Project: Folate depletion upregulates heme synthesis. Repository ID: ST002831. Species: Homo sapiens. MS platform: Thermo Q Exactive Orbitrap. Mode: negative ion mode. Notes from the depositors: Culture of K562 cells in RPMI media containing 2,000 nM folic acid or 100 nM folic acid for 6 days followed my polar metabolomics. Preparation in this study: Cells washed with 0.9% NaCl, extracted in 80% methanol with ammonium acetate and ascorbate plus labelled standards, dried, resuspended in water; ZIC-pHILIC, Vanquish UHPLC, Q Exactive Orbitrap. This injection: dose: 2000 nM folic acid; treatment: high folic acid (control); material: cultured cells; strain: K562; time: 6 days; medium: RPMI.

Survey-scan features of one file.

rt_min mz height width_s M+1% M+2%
9.05 220.046 7.8e4 15 - -
9.07 255.062 1.4e5 12 - -
9.07 231.098 1.2e5 12 - -
9.07 396.079 1.1e5 14 26 -
9.07 235.057 1.0e5 9 - -
9.09 318.047 5.7e5 11 14 -
9.09 282.062 5.0e5 12 17 -
9.09 317.051 4.1e5 13 13 19
9.09 377.063 3.3e5 11 - -
9.09 248.041 3.1e5 11 - -
9.09 373.053 2.8e5 10 - -
9.09 172.025 2.8e5 13 - -
9.09 246.062 2.5e5 11 - -
9.09 842.170 2.1e5 9 - -
9.09 684.087 1.8e5 11 31 -
9.09 274.020 1.7e5 11 - -
9.09 562.036 1.7e5 13 12 -
9.09 333.046 1.6e5 20 - -
9.09 401.056 1.3e5 13 - -
9.09 230.030 1.3e5 12 - -
9.09 238.035 1.3e5 13 - -
9.09 698.082 1.3e5 11 21 -
9.09 204.051 1.2e5 22 - -
9.09 386.073 1.1e5 12 - -
9.09 316.981 1.1e5 11 - -
9.09 309.046 1.1e5 15 - -
9.09 919.208 1.1e5 13 - -
9.09 300.036 1.1e5 17 - -
9.09 285.025 1.1e5 14 - -
9.09 314.052 9.8e4 23 - -
9.09 241.012 9.8e4 11 - -
9.09 125.024 9.6e4 32 - -
9.09 417.068 9.3e4 12 - -
9.09 206.067 9.1e4 19 - -
9.09 287.041 8.2e4 20 - -
9.11 336.057 2.7e5 12 - -
9.11 290.052 2.4e5 14 - -
9.11 256.046 2.3e5 26 - -
9.11 362.073 2.2e5 12 23 -
9.11 250.057 1.9e5 11 - -
9.11 351.057 1.8e5 11 - -
9.11 257.041 1.1e5 14 - -
9.11 339.057 9.2e4 16 - -
9.11 303.036 8.8e4 17 - -
9.11 576.031 8.5e4 13 - -
9.12 382.104 7.2e5 7 - -
9.12 325.125 7.2e5 9 12 -
9.12 304.067 6.4e5 14 - -
9.12 348.057 5.7e5 10 14 -
9.12 165.019 4.7e5 34 - -
9.12 197.009 4.5e5 28 - -
9.12 249.061 2.7e5 19 - -
9.12 274.057 2.4e5 17 - -
9.12 407.094 2.2e5 14 20 -
9.12 171.030 2.2e5 11 - -
9.12 126.020 2.2e5 19 - -
9.12 427.100 2.0e5 9 20 -
9.12 91.022 2.0e5 41 - -
9.12 306.047 1.9e5 12 5 -
9.12 303.083 1.9e5 15 8 -
9.12 257.030 1.6e5 13 - -
9.12 369.084 1.5e5 10 6 -
9.12 241.083 1.3e5 14 - -
9.12 87.045 1.2e5 32 - -
9.12 176.056 1.2e5 13 - -
9.12 235.046 1.1e5 15 - -
9.12 100.040 9.7e4 13 - -
9.12 276.072 9.5e4 12 - -
9.12 174.041 9.4e4 22 - -
9.12 319.067 9.0e4 12 - -
9.12 307.033 8.5e4 11 - -
9.12 270.025 8.3e4 24 - -
9.12 295.067 8.0e4 13 - -
9.12 385.147 7.9e4 7 - -
9.14 662.604 1.4e5 10 - -
9.16 73.569 3.5e5 13 - -
9.16 121.029 3.2e5 118 - -
9.16 297.073 3.0e5 9 12 -
9.16 73.568 2.6e5 13 - -
9.16 320.062 2.4e5 14 30 -
9.16 239.020 1.9e5 13 - -
9.16 144.030 1.8e5 17 - -
9.16 276.036 1.5e5 12 - -
9.16 301.020 1.5e5 13 - -
9.16 341.063 1.4e5 10 - -
9.16 112.004 1.2e5 22 - -
9.16 443.121 1.2e5 9 - -
9.16 286.057 1.1e5 17 - -
9.16 184.025 9.9e4 26 - -
9.16 299.041 9.4e4 10 - -
9.16 298.020 8.4e4 22 - -
9.16 235.121 8.3e4 33 - -
9.16 231.014 8.2e4 9 - -
9.16 408.012 7.9e4 13 - -
9.16 335.095 7.8e4 6 - -
9.18 364.052 6.0e5 14 - -
9.18 398.099 3.0e5 6 - -
9.20 217.046 7.5e5 13 - -
9.20 808.175 4.7e5 11 - -
9.20 830.156 3.7e5 11 - -
